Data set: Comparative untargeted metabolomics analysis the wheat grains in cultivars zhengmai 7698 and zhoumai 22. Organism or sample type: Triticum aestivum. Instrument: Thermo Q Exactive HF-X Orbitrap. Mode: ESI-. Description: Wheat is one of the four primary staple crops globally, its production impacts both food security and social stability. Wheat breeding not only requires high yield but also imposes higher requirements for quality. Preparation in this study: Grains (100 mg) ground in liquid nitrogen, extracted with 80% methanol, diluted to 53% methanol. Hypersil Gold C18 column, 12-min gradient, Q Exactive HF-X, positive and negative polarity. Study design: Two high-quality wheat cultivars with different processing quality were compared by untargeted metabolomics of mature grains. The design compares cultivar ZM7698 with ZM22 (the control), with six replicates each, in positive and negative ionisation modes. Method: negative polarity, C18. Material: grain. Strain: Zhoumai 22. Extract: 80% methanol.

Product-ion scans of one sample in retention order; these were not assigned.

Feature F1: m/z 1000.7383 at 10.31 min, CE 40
M/Z	RelativeIntensity
279.2329	999
1000.7401	557
301.0016	141
78.9578	111
710.4602	41
279.1827	37
152.9963	31

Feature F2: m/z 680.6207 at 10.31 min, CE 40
M/Z	RelativeIntensity
680.6215	999
301.0002	413
337.3481	254
383.3577	131
253.2195	68
363.9961	62
261.3081	56
174.1862	55
217.1186	54
422.2045	53
396.1752	50

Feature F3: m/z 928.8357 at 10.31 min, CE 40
M/Z	RelativeIntensity
213.8334	999
300.9815	253
211.0732	64
244.8806	61
830.7913	60
592.6221	58
365.3229	57
450.1664	57
234.8307	53

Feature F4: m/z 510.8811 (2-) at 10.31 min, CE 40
M/Z	RelativeIntensity
282.2522	999
281.2487	361
152.9950	312
102.9557	138
78.9579	105
214.0753	77
238.9314	60
283.2560	47
112.9845	46
153.9986	43
306.9200	41
227.0332	34

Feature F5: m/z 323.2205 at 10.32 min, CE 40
M/Z	RelativeIntensity
255.2330	999
323.2210	607
301.0087	96
255.2049	46
300.9664	46
279.2725	43
186.9403	41
283.0032	40

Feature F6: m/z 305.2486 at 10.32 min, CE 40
M/Z	RelativeIntensity
305.2487	999
174.9554	76
146.9602	48
264.9926	22
301.0007	21
118.9661	14
244.9864	13
216.9916	12
178.9932	11
284.9989	10
59.0129	8

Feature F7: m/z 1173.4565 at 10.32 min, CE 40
M/Z	RelativeIntensity
300.9791	999
710.0117	273
833.5349	218
710.1307	170
159.8157	159
159.8315	146
254.9073	132

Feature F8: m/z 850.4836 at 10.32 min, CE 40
M/Z	RelativeIntensity
215.0646	999
300.9778	241
254.0432	83
706.6387	82
470.8418	81

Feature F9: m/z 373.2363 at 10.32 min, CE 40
M/Z	RelativeIntensity
305.2481	999
373.2351	720
215.1844	243
215.2110	209
357.0184	111
236.9513	90
300.9778	88
264.9912	52
263.8126	45
352.9947	45
276.9916	45
225.0128	44
174.1047	43
359.0019	43
248.9969	43
174.9579	42
208.9775	41
278.8694	38

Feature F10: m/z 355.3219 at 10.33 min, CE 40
M/Z	RelativeIntensity
355.3226	999
116.9289	59
215.2615	44
99.9255	42
221.7555	42
218.9855	28
300.9931	26
115.9209	22
314.9886	21
221.7776	21
256.7774	19
85.9161	17
210.9996	16
215.2269	15
113.9779	15

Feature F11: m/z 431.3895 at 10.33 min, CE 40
M/Z	RelativeIntensity
431.3899	999
158.9775	138
300.9829	114
226.9687	75
130.9842	54
389.3841	45
152.9957	28
114.9886	27
139.0400	26
78.9586	21
168.8753	19
68.9523	18

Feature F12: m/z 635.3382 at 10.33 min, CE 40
M/Z	RelativeIntensity
301.0045	999
300.9624	343
300.1137	203
471.3054	171
64.9503	165
133.9680	164
235.0199	155

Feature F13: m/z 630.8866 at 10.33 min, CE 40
M/Z	RelativeIntensity
301.0101	999
300.9679	591
231.9763	247
300.2563	231

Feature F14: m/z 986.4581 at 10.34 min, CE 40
M/Z	RelativeIntensity
301.0070	999
221.7410	642
221.7632	578
300.9584	490
540.7001	305
319.0176	297
662.1780	289
281.0372	272
221.7887	230

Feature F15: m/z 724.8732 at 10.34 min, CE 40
M/Z	RelativeIntensity
215.1519	999
215.1260	454
112.9858	373
300.9787	305
301.0110	161
647.0159	129
606.0001	126

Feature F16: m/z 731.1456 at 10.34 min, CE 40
M/Z	RelativeIntensity
112.9841	999
300.9739	742
255.2373	585
322.9631	249
323.2252	236
164.1260	231
75.0802	227
149.8377	216
78.0939	208

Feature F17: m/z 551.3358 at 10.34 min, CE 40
M/Z	RelativeIntensity
255.2335	999
551.3365	665
152.9951	491
78.9579	437
301.0125	417
300.9686	358
159.1040	302
391.2310	263
112.9858	255
483.2796	198
347.2236	184
279.2372	153
409.2423	115
96.9694	113
276.8468	111
196.9760	96
139.9469	96
354.3914	93
445.2315	90

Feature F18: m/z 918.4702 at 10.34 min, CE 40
M/Z	RelativeIntensity
217.2454	999
300.9853	338
696.2824	210
778.6471	173
291.1530	153
643.1459	151
395.1959	145
78.0248	144
277.8073	144
70.9355	135
64.8927	134

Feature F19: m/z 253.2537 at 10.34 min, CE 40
M/Z	RelativeIntensity
253.2574	999
232.9837	102
204.9917	60
251.2414	56
225.2231	27
116.9279	26
166.9931	25
95.1342	23

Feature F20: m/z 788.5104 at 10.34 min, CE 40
M/Z	RelativeIntensity
301.0065	999
300.9626	437
710.3257	366
152.9953	290
78.9584	250
603.8076	204
356.2466	177
279.2364	168
335.0331	160
202.1885	149
115.9703	148
76.0295	135

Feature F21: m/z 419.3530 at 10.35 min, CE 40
M/Z	RelativeIntensity
419.3546	999
151.0755	164
136.0518	119
300.9864	86
123.0444	50
358.9834	26
328.9839	24
194.8685	23

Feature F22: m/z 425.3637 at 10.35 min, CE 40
M/Z	RelativeIntensity
425.3650	999
301.0105	326
165.0568	304
300.9677	201
112.9853	155
96.9594	107
255.2401	102
237.2238	99
372.0851	98
63.0170	82

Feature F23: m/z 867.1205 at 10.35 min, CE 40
M/Z	RelativeIntensity
300.9986	999
711.9093	316
112.9856	181
300.9557	174
578.5012	135
829.2685	134
243.8821	124
87.9254	114
270.0325	110
650.1923	104

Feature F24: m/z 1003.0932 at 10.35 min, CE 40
M/Z	RelativeIntensity
279.2328	999
281.2484	459
78.9586	246
280.2411	178
300.9787	166
206.0560	66
397.7053	59
117.9411	59
78.9541	57

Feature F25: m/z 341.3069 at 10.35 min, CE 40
M/Z	RelativeIntensity
341.3077	999
281.2891	252
89.0243	241
59.0131	189
301.0131	171
179.0570	166
216.9911	165
252.9917	146
300.9789	136
323.2992	134
71.0496	122
321.0014	114
113.0243	101
119.0343	100
92.9095	82
93.8574	77
183.0326	77
75.0550	65

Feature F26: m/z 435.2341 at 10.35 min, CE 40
M/Z	RelativeIntensity
152.9949	999
214.0448	826
78.9578	401
299.2585	222
367.2460	217
301.0056	172
253.2568	125
385.0148	53
247.9529	48
234.8219	47
82.0061	46
200.8092	42

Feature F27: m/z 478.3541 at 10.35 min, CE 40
M/Z	RelativeIntensity
166.0500	999
112.0407	282
78.9584	201
301.0063	197
124.0406	190
184.0627	154
152.9962	133
239.0197	93
171.0065	90
58.8910	86
62.9885	85

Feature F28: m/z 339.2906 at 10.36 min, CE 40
M/Z	RelativeIntensity
339.2947	999
255.2332	617
183.0111	613
221.7465	274
271.2311	199
221.7690	191
300.9930	184
298.9970	180
278.9916	179
293.2864	124
116.8391	114
276.8040	109
215.8559	99

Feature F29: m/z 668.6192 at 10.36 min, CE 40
M/Z	RelativeIntensity
213.8538	999
668.6226	588
323.3379	227
300.9724	135
301.0121	132
369.3422	77
205.0266	70
110.9970	64
500.5799	63
198.1831	62
519.0796	62
89.9962	60
98.9459	57

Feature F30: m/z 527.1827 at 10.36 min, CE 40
M/Z	RelativeIntensity
112.9844	999
323.2203	604
255.2329	440
180.9722	125
391.2068	76
248.9601	57
301.0053	40

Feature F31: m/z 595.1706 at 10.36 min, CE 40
M/Z	RelativeIntensity
112.9845	999
323.2206	433
255.2332	351
248.9608	145
180.9725	135
391.2085	106
459.1961	102
300.9930	86

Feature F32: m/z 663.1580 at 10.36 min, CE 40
M/Z	RelativeIntensity
301.0031	999
112.9846	945
300.9620	328
323.2233	323
255.2357	245
391.2114	210
595.4349	207
248.9631	195
446.3907	181
195.1259	165
385.6906	152

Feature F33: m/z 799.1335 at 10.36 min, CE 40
M/Z	RelativeIntensity
216.0591	999
216.0857	992
301.0001	450
112.9853	320
125.1012	215
290.1594	200
265.0387	190
148.8978	187

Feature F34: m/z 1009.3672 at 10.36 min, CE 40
M/Z	RelativeIntensity
300.9792	999
279.2370	851
255.2355	576
280.2397	332
382.8883	257
148.0553	233

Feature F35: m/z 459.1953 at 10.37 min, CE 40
M/Z	RelativeIntensity
323.2205	999
112.9846	966
255.2330	824
214.9208	155
180.9730	81
391.2170	42
300.9930	40
323.1789	31

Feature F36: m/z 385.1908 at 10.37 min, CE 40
M/Z	RelativeIntensity
112.9845	999
385.1912	455
180.9724	157
248.9606	147
355.1810	80
146.9600	46
118.9651	40
353.1655	37
160.9759	35

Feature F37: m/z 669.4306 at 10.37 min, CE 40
M/Z	RelativeIntensity
323.2209	999
255.2331	939
533.4565	257
112.9846	214
300.9966	165
323.3341	38
391.2127	35
601.3303	32
323.1807	32
255.2054	31

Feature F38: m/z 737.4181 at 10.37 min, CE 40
M/Z	RelativeIntensity
323.2206	999
255.2330	868
112.9845	470
301.0117	198
300.9683	158
533.4629	153
391.2148	135
710.7158	91
459.2023	55
710.5955	51
223.9535	50

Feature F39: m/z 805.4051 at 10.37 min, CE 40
M/Z	RelativeIntensity
300.9884	999
255.2331	650
323.2253	494
112.9858	334
710.8262	271
675.9662	121
210.1679	116
327.2293	113
549.2546	113
156.9899	111

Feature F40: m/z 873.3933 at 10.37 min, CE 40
M/Z	RelativeIntensity
216.1897	999
216.1634	653
255.2350	389
300.9812	294
323.2256	279
112.9856	228
301.0132	215
528.8070	197
751.1214	195
93.9943	186
79.9021	171

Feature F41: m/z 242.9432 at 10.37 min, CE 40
M/Z	RelativeIntensity
174.9554	999
146.9603	767
118.9652	153
202.9944	44
221.7502	34

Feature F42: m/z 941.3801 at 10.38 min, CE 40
M/Z	RelativeIntensity
214.8486	999
300.9911	317
214.8870	93
255.2360	89
313.6812	85
111.1225	83
195.1148	80

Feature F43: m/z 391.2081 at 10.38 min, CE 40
M/Z	RelativeIntensity
323.2206	999
255.2331	997
112.9846	605
323.1796	36
152.9965	35
255.2045	34
300.9743	33

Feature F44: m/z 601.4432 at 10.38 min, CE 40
M/Z	RelativeIntensity
255.2330	999
323.2206	851
533.4565	349
78.9578	102
255.2052	43
300.9749	40

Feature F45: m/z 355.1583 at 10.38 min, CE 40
M/Z	RelativeIntensity
355.1579	999
116.9273	842
99.9245	378
115.9195	218
300.9804	50
100.9323	49

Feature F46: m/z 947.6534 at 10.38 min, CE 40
M/Z	RelativeIntensity
255.2335	999
323.2203	660
300.9900	451
533.4561	356
710.6132	137
112.9855	100
601.4472	83
219.2182	72
736.9321	71
609.3939	66
442.0221	64

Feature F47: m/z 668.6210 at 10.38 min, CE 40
M/Z	RelativeIntensity
668.6208	999
301.0080	341
300.9645	185
323.3375	162
369.3450	140
129.8815	51

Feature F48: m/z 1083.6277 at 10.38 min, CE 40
M/Z	RelativeIntensity
214.8167	999
255.2324	389
323.2241	319
300.9789	227
805.6688	173
533.4588	116
235.8819	84
416.6969	81

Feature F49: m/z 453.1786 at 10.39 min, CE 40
M/Z	RelativeIntensity
112.9845	999
248.9605	424
180.9724	220
385.1915	178
174.9552	58
146.9603	53
215.9520	53
316.9490	37

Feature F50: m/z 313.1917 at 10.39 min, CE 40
M/Z	RelativeIntensity
313.1917	999
91.0207	381
255.2323	372
300.9846	134
74.9903	79
283.2662	43
93.0008	42
267.2726	36
293.0023	35
252.9903	35
53.9672	25
151.8665	23

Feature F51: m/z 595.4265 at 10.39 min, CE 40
M/Z	RelativeIntensity
112.9845	999
595.4244	493
323.2205	438
255.2330	428
248.9607	144
180.9719	124
391.2072	111
459.1962	84
99.9246	56
